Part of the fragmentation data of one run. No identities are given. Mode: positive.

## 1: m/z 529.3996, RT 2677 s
Big peaks: 104.1067, 184.0729
Mid-size peaks: 102.1274, 529.3983
Small peaks: 103.1310

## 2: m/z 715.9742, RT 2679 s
Big peaks: 356.7793, 384.7745, 399.7621, 426.8211, 441.8094, 468.8680, 483.8563, 510.9159, 578.9286
Mid-size peaks: 400.7689, 472.7927, 514.8373, 515.8420, 542.9056, 564.8774, 591.9385, 605.9920
Small peaks: 495.8444

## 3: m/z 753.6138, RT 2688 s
Big peaks: 184.0731
Mid-size peaks: 185.0763, 186.0776
Small peaks: 302.2593, 428.7534, 570.5491

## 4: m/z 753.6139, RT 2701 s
Big peaks: 184.0729
Mid-size peaks: 185.0765, 186.0774
Small peaks: 100.8577, 229.1597, 312.3315, 570.5524, 705.4029

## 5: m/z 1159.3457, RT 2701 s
Big peaks: 114.9557, 150.1828, 211.1695, 304.2965, 504.2928, 817.1693, 845.2643

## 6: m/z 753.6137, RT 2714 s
Big peaks: 184.0731
Mid-size peaks: 185.0763
Small peaks: 80.0211, 86.0961, 129.8701, 186.0778, 287.3369, 461.4357, 470.8014, 591.8040

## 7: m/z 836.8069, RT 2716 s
Big peaks: 184.0726
Mid-size peaks: 537.5225, 563.5378
Small peaks: 86.0961, 124.8724, 138.1598, 142.8209, 185.0748, 370.6930, 717.6838

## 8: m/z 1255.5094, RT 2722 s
Big peaks: 511.8543, 538.9083, 594.1428, 619.2386, 620.9025
Mid-size peaks: 89.8787, 134.1163

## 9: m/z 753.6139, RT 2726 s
Big peaks: 184.0732
Mid-size peaks: 185.0766
Small peaks: 78.8962, 86.0962, 116.0407, 143.8539, 186.0784, 318.3748, 443.2065, 455.0183

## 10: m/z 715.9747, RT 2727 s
Big peaks: 356.7797, 384.7747, 399.7617, 426.8214, 441.8088, 468.8679, 483.8557, 510.9150
Mid-size peaks: 400.7697, 472.7916, 514.8376, 542.9053, 578.9285, 591.9371, 605.9894
Small peaks: 371.7680, 495.8439, 564.8773

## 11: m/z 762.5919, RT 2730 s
Big peaks: 184.0730
Mid-size peaks: 185.0764, 186.0774
Small peaks: 84.8987, 86.0960, 89.9468, 238.9528, 744.2950

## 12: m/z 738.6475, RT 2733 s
Big peaks: 184.0731
Small peaks: 102.1274, 137.1568, 201.8699, 214.0569, 351.2139

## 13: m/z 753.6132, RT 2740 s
Big peaks: 184.0730
Mid-size peaks: 185.0765, 186.0775
Small peaks: 86.0960, 546.9901

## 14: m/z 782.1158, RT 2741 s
Big peaks: 184.0730
Mid-size peaks: 88.1117
Small peaks: 86.0964, 146.9806, 552.9655, 599.4930, 717.9543

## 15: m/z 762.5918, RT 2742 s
Big peaks: 184.0730
Mid-size peaks: 185.0763, 186.0777
Small peaks: 86.0960, 105.1180, 181.0818, 367.2393, 370.2717, 393.2846, 469.1496

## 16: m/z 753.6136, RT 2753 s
Big peaks: 184.0732
Mid-size peaks: 185.0764
Small peaks: 157.1734, 186.0770, 497.5754, 570.5494

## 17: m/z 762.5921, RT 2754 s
Big peaks: 184.0732
Mid-size peaks: 185.0764, 186.0774
Small peaks: 86.0963, 676.4521

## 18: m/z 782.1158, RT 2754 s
Big peaks: 184.0731
Mid-size peaks: 88.1119
Small peaks: 75.9033, 86.0963, 92.9828, 124.9995, 146.9817, 391.7397, 516.1247, 552.9645, 629.6191

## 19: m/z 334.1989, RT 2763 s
Big peaks: 334.1987
Small peaks: 60.9139, 135.8445, 174.9479, 220.8741, 298.2271

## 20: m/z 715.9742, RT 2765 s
Big peaks: 356.7816, 384.7769, 399.7648, 426.8241, 441.8113, 468.8719, 510.9179, 514.8422
Mid-size peaks: 371.7689, 400.7725, 472.7926, 483.8579, 515.8471, 542.9070, 564.8809, 578.9329, 591.9369, 605.9927

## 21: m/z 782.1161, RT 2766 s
Big peaks: 184.0730
Mid-size peaks: 88.1118
Small peaks: 146.9817, 468.8708, 552.9625, 584.9468, 775.9164

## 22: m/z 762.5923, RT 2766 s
Big peaks: 184.0729
Mid-size peaks: 185.0763
Small peaks: 84.9641, 113.8940, 169.2157, 186.0779, 249.3119, 491.1429

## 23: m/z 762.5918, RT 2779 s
Big peaks: 184.0732
Mid-size peaks: 185.0763
Small peaks: 120.8831, 128.8611, 186.0776, 268.8060, 283.0182

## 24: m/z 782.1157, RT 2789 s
Big peaks: 184.0730
Mid-size peaks: 88.1119
Small peaks: 86.0962, 146.9812, 243.2295, 321.7708, 552.9625, 584.9608

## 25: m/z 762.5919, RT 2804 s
Big peaks: 184.0727
Mid-size peaks: 185.0761
Small peaks: 186.0766, 198.1794, 396.7634, 435.3696, 533.6324

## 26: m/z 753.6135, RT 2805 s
Big peaks: 184.0732
Mid-size peaks: 185.0768, 186.0777
Small peaks: 106.1218, 484.5550, 531.2880, 552.8593

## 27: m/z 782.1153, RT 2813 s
Big peaks: 184.0731
Mid-size peaks: 88.1118
Small peaks: 86.0963, 146.9808, 525.9072, 552.9645, 584.9547, 599.5009

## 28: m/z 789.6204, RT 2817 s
Big peaks: 184.0731
Mid-size peaks: 185.0760
Small peaks: 155.1570, 186.0772, 240.1028, 303.2037

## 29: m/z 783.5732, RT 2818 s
Big peaks: 184.0731
Mid-size peaks: 185.0763
Small peaks: 86.0963, 124.9996, 146.9808, 169.9897, 281.7215, 600.4991, 783.5809

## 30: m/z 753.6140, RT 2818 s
Big peaks: 184.0726
Mid-size peaks: 185.0760
Small peaks: 118.8906, 154.2012, 186.0764, 287.9730, 354.1613, 470.8069

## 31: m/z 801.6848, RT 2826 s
Big peaks: 181.5853, 184.0726
Mid-size peaks: 181.5647
Small peaks: 90.4128, 178.2812, 384.3784

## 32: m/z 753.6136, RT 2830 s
Big peaks: 184.0730
Mid-size peaks: 185.0765
Small peaks: 86.0962, 124.9996, 231.7818

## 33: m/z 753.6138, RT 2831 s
Big peaks: 184.0726
Mid-size peaks: 185.0760
Small peaks: 79.8686, 81.9474, 85.0649, 94.0486, 186.0770, 233.0937, 340.7236, 640.4243

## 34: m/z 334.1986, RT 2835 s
Big peaks: 334.1987
Small peaks: 59.9452, 76.0989, 115.9381

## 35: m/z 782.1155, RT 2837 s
Big peaks: 184.0730
Mid-size peaks: 88.1118, 552.9675
Small peaks: 75.9729, 86.0960, 157.9906, 199.7867, 220.0816, 483.8546, 510.9175, 584.9594

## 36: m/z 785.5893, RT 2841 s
Big peaks: 184.0730
Mid-size peaks: 185.0765
Small peaks: 86.0962, 198.1916

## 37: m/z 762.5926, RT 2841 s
Big peaks: 184.0730
Mid-size peaks: 185.0764
Small peaks: 175.7850, 186.0773

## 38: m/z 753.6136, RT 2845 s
Big peaks: 184.0727
Mid-size peaks: 185.0762
Small peaks: 186.0773, 613.5963

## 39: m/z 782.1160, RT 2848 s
Big peaks: 184.0729
Mid-size peaks: 88.1119, 552.9623
Small peaks: 86.0963, 174.9483, 237.8511, 371.3400, 510.9139, 584.9529

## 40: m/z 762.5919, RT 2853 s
Big peaks: 184.0730
Mid-size peaks: 185.0762, 186.0771
Small peaks: 291.1392, 301.9798, 353.3561, 392.8909, 593.8289

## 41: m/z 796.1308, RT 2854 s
Big peaks: 102.1273
Mid-size peaks: 552.9630
Small peaks: 184.0731, 415.6943, 510.9115, 749.7453

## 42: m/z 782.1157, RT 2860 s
Big peaks: 184.0731
Mid-size peaks: 88.1119
Small peaks: 86.0965, 109.8732, 116.9127, 140.0012, 311.0260, 426.8176, 510.9096, 552.9653, 584.9554

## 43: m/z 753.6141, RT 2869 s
Big peaks: 184.0730
Mid-size peaks: 185.0762
Small peaks: 86.0962, 124.9992, 177.9173, 248.2004, 437.8036

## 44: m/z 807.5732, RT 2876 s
Big peaks: 184.0729
Small peaks: 86.0965, 127.9509, 185.0765, 298.3267, 552.4084, 624.4898, 642.2147

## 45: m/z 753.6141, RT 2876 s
Big peaks: 184.0727
Mid-size peaks: 185.0757, 186.0780
Small peaks: 77.0523, 152.1498, 255.7314, 703.3315

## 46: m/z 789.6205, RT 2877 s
Big peaks: 184.0729
Mid-size peaks: 185.0763
Small peaks: 86.0961, 186.0771, 450.5216, 760.8963

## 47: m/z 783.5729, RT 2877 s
Big peaks: 184.0730
Mid-size peaks: 185.0764
Small peaks: 86.0961, 124.9998, 128.8385, 146.9811, 600.5088, 623.8949

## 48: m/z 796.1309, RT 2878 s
Big peaks: 102.1273
Mid-size peaks: 184.0729, 552.9612
Small peaks: 72.9269, 153.9361, 334.7561, 384.7746, 460.7326, 507.5078, 620.3293, 746.2070

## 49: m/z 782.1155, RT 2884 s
Big peaks: 184.0730
Mid-size peaks: 88.1117, 552.9643
Small peaks: 86.0961, 146.9816, 468.8742, 510.9127, 525.9054, 584.9509

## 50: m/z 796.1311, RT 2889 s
Big peaks: 102.1273
Mid-size peaks: 184.0727
Small peaks: 223.9911, 236.8814, 302.1828, 407.9163, 525.8982, 552.9604

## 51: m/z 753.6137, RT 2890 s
Big peaks: 184.0726
Mid-size peaks: 185.0761
Small peaks: 186.0768, 301.2929, 641.9910

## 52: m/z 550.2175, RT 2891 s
Big peaks: 356.7796, 384.7745, 426.8216
Mid-size peaks: 222.0837, 468.8681
Small peaks: 149.0439, 221.0841, 223.0829, 224.0841, 225.0411, 239.0948, 240.0947, 241.0901, 286.1175, 298.1007, 372.1209, 383.7772, 475.8863

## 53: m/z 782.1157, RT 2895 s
Big peaks: 184.0730
Mid-size peaks: 88.1117
Small peaks: 146.9794, 510.9140, 552.9662, 584.9506

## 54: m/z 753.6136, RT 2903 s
Big peaks: 184.0730
Mid-size peaks: 185.0760, 186.0780
Small peaks: 78.0788, 89.9804, 114.8751, 211.0951, 234.1964, 234.8828, 464.3723, 553.3510

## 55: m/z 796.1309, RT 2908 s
Big peaks: 102.1273
Mid-size peaks: 552.9638
Small peaks: 184.0734, 379.1387, 584.9565, 652.9632

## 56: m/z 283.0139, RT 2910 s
Big peaks: 88.0755, 142.0859
Mid-size peaks: 55.0177

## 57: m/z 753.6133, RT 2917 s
Big peaks: 184.0731
Mid-size peaks: 185.0762, 186.0760
Small peaks: 125.0550, 171.9852, 359.2254, 602.1650

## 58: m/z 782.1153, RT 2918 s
Big peaks: 184.0730
Mid-size peaks: 88.1117, 552.9611
Small peaks: 343.9786, 398.2146, 510.9147, 525.9057, 585.9126, 614.0841

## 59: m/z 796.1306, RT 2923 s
Big peaks: 102.1274
Mid-size peaks: 184.0724, 552.9688
Small peaks: 103.1311, 203.1580, 343.7060, 707.2090

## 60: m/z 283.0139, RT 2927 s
Big peaks: 88.0752, 142.0854
Mid-size peaks: 55.0176

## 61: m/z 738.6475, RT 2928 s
Big peaks: 184.0727
Small peaks: 102.1277, 168.1601, 314.6875, 436.5121

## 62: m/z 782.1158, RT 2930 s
Big peaks: 184.0731
Mid-size peaks: 88.1118
Small peaks: 146.9820, 328.3616, 467.2448, 510.9168, 525.9004, 542.1710, 552.9666, 584.9570

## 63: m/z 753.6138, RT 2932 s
Big peaks: 184.0732
Mid-size peaks: 185.0764
Small peaks: 186.0781, 267.0643, 408.2892, 583.8307

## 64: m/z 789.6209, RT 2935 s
Big peaks: 184.0729
Mid-size peaks: 185.0762
Small peaks: 86.0962, 136.1272, 240.0800, 391.9550, 456.6836

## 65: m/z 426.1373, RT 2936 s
Big peaks: 229.0012, 271.0273
Mid-size peaks: 101.0595, 192.9801, 349.0753, 355.7836
Small peaks: 181.0838, 210.9919

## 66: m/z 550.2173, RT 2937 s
Big peaks: 356.7787, 384.7741, 426.8210
Mid-size peaks: 240.0952, 468.8675
Small peaks: 91.0569, 143.1142, 179.9206, 221.0840, 222.0856, 223.0822, 239.0940, 241.0918, 297.1004, 374.7862, 383.7759, 474.7941, 510.9153

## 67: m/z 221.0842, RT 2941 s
Big peaks: 73.0465, 149.0227
Mid-size peaks: 75.0433, 91.0569
Small peaks: 57.0699, 69.0695, 93.0541, 139.1265, 170.9689

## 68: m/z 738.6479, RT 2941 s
Big peaks: 184.0731
Mid-size peaks: 102.1276
Small peaks: 122.0420, 190.7991, 300.8816

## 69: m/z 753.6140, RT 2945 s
Big peaks: 184.0727
Mid-size peaks: 185.0764, 186.0774
Small peaks: 82.0129, 84.0336, 177.9511, 184.1019

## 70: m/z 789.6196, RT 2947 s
Big peaks: 184.0726
Mid-size peaks: 185.0758
Small peaks: 186.0761, 340.8766, 349.1735

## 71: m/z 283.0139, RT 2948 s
Big peaks: 88.0755, 142.0859
Mid-size peaks: 55.0178

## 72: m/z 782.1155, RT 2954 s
Big peaks: 184.0732
Mid-size peaks: 88.1118
Small peaks: 86.0960, 272.8828, 510.9190, 525.9098, 552.9663, 584.9568

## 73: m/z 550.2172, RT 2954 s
Big peaks: 356.7804, 384.7752, 426.8231
Mid-size peaks: 222.0844, 223.0827, 468.8703
Small peaks: 115.0634, 150.0452, 221.0834, 225.0424, 239.0960, 240.0948, 241.0926, 297.1004, 300.0626, 383.7777, 396.3002, 510.9160

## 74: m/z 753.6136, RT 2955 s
Big peaks: 184.0730
Mid-size peaks: 185.0764
Small peaks: 86.0963, 124.9993, 399.1375

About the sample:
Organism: Homo sapiens
Acquired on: Orbitrap Eclipse
Study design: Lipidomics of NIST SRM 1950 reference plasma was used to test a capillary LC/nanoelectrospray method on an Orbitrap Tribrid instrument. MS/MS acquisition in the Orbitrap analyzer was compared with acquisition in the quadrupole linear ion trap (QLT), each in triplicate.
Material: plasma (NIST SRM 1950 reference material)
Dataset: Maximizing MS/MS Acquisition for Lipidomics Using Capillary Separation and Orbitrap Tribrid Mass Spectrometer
